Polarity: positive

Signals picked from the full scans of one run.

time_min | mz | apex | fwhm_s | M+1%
0.72 | 151.035 | 1.1e2 | 4 | -
0.72 | 231.926 | 9.6e1 | 3 | -
0.72 | 201.974 | 9.1e1 | 4 | -
0.72 | 112.969 | 8.3e1 | 4 | -
0.72 | 444.832 | 7.9e1 | 4 | -
0.73 | 140.963 | 2.6e2 | 5 | -
0.77 | 694.672 | 1.4e2 | 3 | -
0.77 | 1166.443 | 7.2e1 | 3 | 72
0.78 | 274.873 | 2.4e2 | 3 | -
0.78 | 964.531 | 1.8e2 | 3 | -
0.78 | 948.555 | 1.2e2 | 4 | -
0.78 | 862.597 | 1.1e2 | 3 | -
0.78 | 946.564 | 9.8e1 | 4 | -
0.78 | 864.590 | 9.6e1 | 4 | -
0.78 | 1030.514 | 9.2e1 | 3 | -
0.78 | 1300.382 | 8.2e1 | 3 | -
0.78 | 190.910 | 7.9e1 | 2 | -
0.78 | 1284.393 | 6.8e1 | 2 | -
0.78 | 1123.467 | 6.7e1 | 3 | -
0.78 | 956.528 | 6.4e1 | 3 | -
0.78 | 1286.392 | 5.9e1 | 3 | -
0.79 | 290.843 | 3.2e3 | 3 | -
0.79 | 544.723 | 8.6e2 | 5 | -
0.79 | 208.884 | 5.6e2 | 3 | -
0.79 | 460.764 | 5.6e2 | 3 | -
0.79 | 526.752 | 3.3e2 | 3 | -
0.79 | 626.689 | 2.4e2 | 3 | -
0.79 | 716.608 | 2.3e2 | 2 | -
0.79 | 124.925 | 2.1e2 | 3 | -
0.79 | 374.807 | 2.1e2 | 3 | -
0.79 | 796.607 | 2.0e2 | 4 | -
0.79 | 878.571 | 1.9e2 | 3 | -
0.79 | 962.530 | 1.9e2 | 2 | -
0.79 | 880.568 | 1.7e2 | 3 | -
0.79 | 528.751 | 1.6e2 | 3 | -
0.79 | 1132.459 | 1.4e2 | 3 | -
0.79 | 543.730 | 1.3e2 | 3 | -
0.79 | 1050.483 | 1.2e2 | 2 | -
0.79 | 462.767 | 1.1e2 | 3 | -
0.79 | 444.792 | 1.0e2 | 3 | -
